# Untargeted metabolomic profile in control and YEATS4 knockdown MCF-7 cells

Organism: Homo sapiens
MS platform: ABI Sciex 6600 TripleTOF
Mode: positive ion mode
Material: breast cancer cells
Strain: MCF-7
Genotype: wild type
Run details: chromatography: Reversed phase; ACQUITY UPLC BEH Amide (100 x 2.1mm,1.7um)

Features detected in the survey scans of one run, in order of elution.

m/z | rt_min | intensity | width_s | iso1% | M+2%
76.041 | 2.85 | 1.4e3 | 3 | - | -
572.322 | 2.85 | 1.3e3 | 6 | - | -
287.153 | 2.85 | 1.2e3 | 3 | - | -
281.106 | 2.85 | 1.2e3 | 5 | - | -
166.078 | 2.86 | 6.0e3 | 4 | - | -
497.080 | 2.86 | 3.1e3 | 6 | - | -
656.096 | 2.86 | 1.8e3 | 7 | - | -
311.272 | 2.86 | 1.6e3 | 7 | - | -
222.088 | 2.87 | 6.6e3 | 3 | - | -
174.082 | 2.87 | 5.1e3 | 3 | - | -
176.079 | 2.87 | 3.8e3 | 3 | - | -
376.274 | 2.87 | 3.4e3 | 6 | 27 | -
393.301 | 2.88 | 3.8e3 | 4 | 28 | -
603.558 | 2.88 | 2.9e3 | 7 | - | -
74.932 | 2.88 | 2.3e3 | 12 | - | -
144.085 | 2.89 | 1.2e4 | 3 | - | -
314.245 | 2.89 | 2.4e3 | 6 | - | -
601.542 | 2.89 | 2.1e3 | 8 | - | -
263.152 | 2.89 | 1.8e3 | 3 | - | -
556.360 | 2.89 | 1.6e3 | 2 | - | -
653.576 | 2.89 | 1.4e3 | 8 | - | -
713.095 | 2.90 | 6.3e3 | 6 | - | -
499.077 | 2.90 | 4.8e3 | 6 | - | -
715.094 | 2.90 | 4.8e3 | 6 | 13 | 53
711.099 | 2.90 | 4.7e3 | 6 | 15 | -
660.090 | 2.90 | 4.6e3 | 6 | - | -
658.093 | 2.90 | 4.2e3 | 6 | - | -
501.073 | 2.90 | 4.1e3 | 6 | - | -
607.086 | 2.90 | 3.9e3 | 6 | 27 | 69
662.087 | 2.90 | 3.5e3 | 6 | - | -
605.087 | 2.90 | 3.4e3 | 6 | - | -
709.101 | 2.90 | 2.7e3 | 6 | - | -
444.074 | 2.90 | 2.3e3 | 7 | - | -
900.597 | 2.90 | 2.3e3 | 3 | 67 | -
503.070 | 2.90 | 2.1e3 | 6 | - | -
495.081 | 2.90 | 1.9e3 | 6 | - | -
494.838 | 2.90 | 1.9e3 | 3 | - | -
603.091 | 2.90 | 1.7e3 | 7 | - | -
664.085 | 2.90 | 1.6e3 | 6 | - | -
552.082 | 2.90 | 1.5e3 | 6 | - | -
883.574 | 2.90 | 1.5e3 | 8 | - | -
1194.143 | 2.90 | 1.5e3 | 6 | - | -
554.079 | 2.90 | 1.3e3 | 7 | - | -
554.308 | 2.90 | 1.3e3 | 3 | - | -
448.067 | 2.90 | 1.3e3 | 5 | - | -
487.124 | 2.92 | 3.3e3 | 3 | - | -
852.590 | 2.92 | 2.1e3 | 3 | 50 | -
488.111 | 2.92 | 2.0e3 | 2 | - | -
597.510 | 2.92 | 1.7e3 | 3 | 44 | -
835.566 | 2.92 | 1.4e3 | 8 | - | -
876.592 | 2.92 | 1.3e3 | 6 | - | -
109.061 | 2.93 | 7.8e3 | 3 | - | -
400.297 | 2.93 | 5.6e3 | 6 | 27 | -
577.543 | 2.93 | 4.3e3 | 8 | 40 | 10
184.097 | 2.93 | 3.8e3 | 2 | - | -
472.115 | 2.93 | 3.8e3 | 3 | - | -
105.037 | 2.93 | 3.0e3 | 3 | - | -
836.578 | 2.93 | 2.4e3 | 17 | 76 | -
121.042 | 2.93 | 2.1e3 | 2 | - | -
133.066 | 2.93 | 1.8e3 | 4 | - | -
566.450 | 2.93 | 1.8e3 | 3 | 49 | -
86.067 | 2.93 | 1.7e3 | 3 | - | -
546.309 | 2.93 | 1.4e3 | 3 | - | -
788.575 | 2.93 | 1.4e3 | 18 | 50 | -
327.020 | 2.93 | 1.3e3 | 56 | - | -
416.352 | 2.94 | 9.4e3 | 3 | 25 | -
516.327 | 2.94 | 6.7e3 | 4 | - | -
518.342 | 2.94 | 3.8e3 | 3 | - | -
547.493 | 2.94 | 2.8e3 | 8 | - | -
391.171 | 2.94 | 2.8e3 | 2 | - | -
550.510 | 2.94 | 2.6e3 | 4 | - | -
466.311 | 2.94 | 2.6e3 | 8 | 25 | -
760.543 | 2.94 | 2.4e3 | 12 | 50 | -
245.104 | 2.94 | 2.2e3 | 5 | - | -
493.395 | 2.94 | 1.8e3 | 7 | - | -
534.315 | 2.94 | 1.5e3 | 3 | - | -
248.102 | 2.94 | 1.4e3 | 3 | - | -
126.070 | 2.94 | 1.4e3 | 5 | - | -
762.557 | 2.94 | 1.4e3 | 15 | 43 | 22
604.561 | 2.94 | 1.3e3 | 7 | - | -
264.080 | 2.95 | 5.5e3 | 3 | - | -
504.326 | 2.95 | 4.3e3 | 3 | 23 | -
414.336 | 2.95 | 3.2e3 | 5 | 27 | -
302.244 | 2.95 | 2.9e3 | 4 | - | -
305.058 | 2.95 | 2.4e3 | 3 | - | -
207.085 | 2.95 | 1.8e3 | 3 | - | -
128.074 | 2.95 | 1.8e3 | 5 | - | -
283.076 | 2.95 | 1.4e3 | 3 | - | -
464.329 | 2.95 | 1.4e3 | 7 | 27 | -
179.059 | 2.95 | 1.2e3 | 3 | - | -
155.085 | 2.95 | 1.2e3 | 3 | - | -
230.072 | 2.95 | 1.2e3 | 2 | - | -
490.310 | 2.96 | 7.4e3 | 4 | 22 | -
502.311 | 2.96 | 7.2e3 | 5 | 25 | -
145.080 | 2.96 | 3.3e3 | 20 | - | -
318.311 | 2.96 | 3.1e3 | 5 | 20 | -
506.285 | 2.96 | 2.1e3 | 4 | - | -
734.527 | 2.96 | 1.6e3 | 13 | 41 | -
164.062 | 2.96 | 1.4e3 | 6 | - | -
575.526 | 2.97 | 1.1e4 | 7 | 43 | -
146.122 | 2.97 | 7.3e3 | 5 | - | -
577.538 | 2.97 | 5.1e3 | 10 | 36 | -
316.296 | 2.97 | 2.9e3 | 5 | 27 | -
518.279 | 2.97 | 2.6e3 | 2 | - | -
462.315 | 2.97 | 2.4e3 | 7 | 31 | -
87.046 | 2.97 | 1.4e3 | 4 | - | -
218.100 | 2.99 | 3.6e3 | 17 | - | -
190.113 | 2.99 | 1.8e3 | 3 | - | -
228.063 | 2.99 | 1.3e3 | 4 | - | -
549.509 | 3.00 | 7.3e3 | 6 | - | -
208.140 | 3.00 | 3.3e3 | 3 | 22 | 64
548.497 | 3.00 | 1.2e3 | 7 | - | -
476.293 | 3.01 | 3.8e3 | 6 | 26 | -
436.298 | 3.01 | 2.5e3 | 6 | 24 | -
492.260 | 3.01 | 2.3e3 | 3 | 26 | -
247.154 | 3.02 | 1.1e4 | 4 | 15 | -
388.322 | 3.02 | 5.3e3 | 6 | 22 | 7
188.077 | 3.02 | 3.3e3 | 4 | 12 | -
167.087 | 3.02 | 3.1e3 | 41 | - | -
386.305 | 3.02 | 2.3e3 | 6 | 27 | -
174.108 | 3.03 | 1.8e3 | 19 | - | -
474.278 | 3.03 | 1.5e3 | 7 | 37 | -
521.476 | 3.03 | 1.3e3 | 7 | 37 | -
491.380 | 3.03 | 1.2e3 | 4 | 29 | -
111.058 | 3.04 | 3.2e3 | 40 | - | -
284.109 | 3.04 | 2.5e3 | 15 | 19 | -
112.053 | 3.04 | 2.3e3 | 4 | - | -
440.293 | 3.04 | 1.2e3 | 6 | 28 | -
124.090 | 3.06 | 5.0e3 | 51 | - | -
130.069 | 3.06 | 2.9e3 | 14 | - | -
144.070 | 3.08 | 1.0e4 | 3 | - | -
150.060 | 3.08 | 5.1e3 | 26 | 9 | 22
192.075 | 3.08 | 4.1e3 | 3 | - | -
426.278 | 3.08 | 3.3e3 | 6 | 18 | 6
230.024 | 3.08 | 3.1e3 | 4 | - | -
231.178 | 3.08 | 3.0e3 | 6 | 16 | -
146.068 | 3.08 | 2.8e3 | 3 | - | -
236.041 | 3.08 | 2.0e3 | 3 | - | -
312.030 | 3.08 | 1.5e3 | 3 | - | -
133.035 | 3.08 | 1.5e3 | 3 | - | -
148.047 | 3.10 | 7.1e3 | 4 | - | -
266.123 | 3.10 | 1.6e3 | 12 | 17 | -
286.213 | 3.13 | 5.1e3 | 5 | 16 | -
152.076 | 3.13 | 3.8e3 | 4 | 10 | -
254.126 | 3.13 | 1.7e3 | 5 | 24 | -
509.390 | 3.13 | 1.4e3 | 6 | - | -
249.136 | 3.14 | 1.4e3 | 4 | - | -
360.289 | 3.15 | 4.8e3 | 4 | 20 | -
358.271 | 3.16 | 2.5e3 | 6 | 20 | -
89.045 | 3.18 | 1.6e3 | 4 | - | -
260.079 | 3.19 | 1.2e3 | 7 | - | -
275.152 | 3.21 | 1.0e4 | 4 | 16 | -
274.211 | 3.21 | 1.0e4 | 5 | - | -
297.136 | 3.21 | 1.3e3 | 4 | - | -
112.053 | 3.22 | 5.1e3 | 4 | - | -
250.089 | 3.22 | 1.3e3 | 3 | - | -
208.177 | 3.23 | 2.2e3 | 28 | - | -
254.111 | 3.27 | 3.3e3 | 4 | 15 | -
262.991 | 3.27 | 3.3e3 | 36 | - | -
360.284 | 3.27 | 1.5e3 | 6 | - | -
360.289 | 3.28 | 1.8e3 | 5 | 23 | -
377.160 | 3.29 | 2.8e3 | 4 | 19 | -
107.052 | 3.31 | 1.9e3 | 18 | - | -
166.091 | 3.33 | 2.0e3 | 4 | - | -
295.140 | 3.33 | 1.4e3 | 4 | - | -
124.028 | 3.34 | 6.2e3 | 17 | - | -
272.195 | 3.34 | 3.1e3 | 4 | - | -
159.001 | 3.34 | 2.3e3 | 14 | - | -
332.256 | 3.35 | 8.6e3 | 3 | 19 | -
233.136 | 3.35 | 1.7e3 | 4 | - | -
302.207 | 3.39 | 3.5e3 | 3 | 18 | -
201.119 | 3.39 | 3.3e3 | 3 | 14 | -
282.177 | 3.39 | 1.4e3 | 3 | - | -
260.967 | 3.39 | 1.3e3 | 25 | - | -
327.154 | 3.40 | 6.3e3 | 4 | - | -
180.984 | 3.40 | 4.8e3 | 34 | 6 | -
328.150 | 3.40 | 2.3e3 | 3 | - | -
559.172 | 3.40 | 2.1e3 | 3 | 34 | -
330.239 | 3.40 | 1.8e3 | 4 | 29 | -
566.287 | 3.40 | 1.7e3 | 3 | 35 | -
367.069 | 3.40 | 1.6e3 | 3 | - | -
110.075 | 3.40 | 1.2e3 | 8 | - | -
127.101 | 3.41 | 7.1e3 | 14 | 7 | -
157.022 | 3.41 | 4.1e3 | 33 | - | -
80.052 | 3.41 | 2.5e3 | 3 | - | -
78.036 | 3.41 | 1.2e3 | 4 | - | -
180.107 | 3.45 | 2.5e3 | 4 | - | -
398.991 | 3.46 | 1.3e3 | 23 | - | -
414.969 | 3.47 | 4.1e3 | 23 | - | -
314.102 | 3.47 | 2.6e3 | 4 | - | -
323.002 | 3.47 | 1.9e3 | 27 | - | -
243.143 | 3.47 | 1.9e3 | 4 | - | -
296.968 | 3.47 | 1.4e3 | 28 | - | -
420.987 | 3.47 | 1.3e3 | 30 | - | -
338.980 | 3.48 | 7.3e3 | 29 | - | -
240.996 | 3.48 | 5.6e3 | 25 | - | -
214.961 | 3.48 | 5.0e3 | 24 | - | -
129.105 | 3.48 | 2.0e3 | 6 | - | -
99.981 | 3.48 | 1.4e3 | 29 | - | -
172.949 | 3.48 | 1.2e3 | 22 | - | -
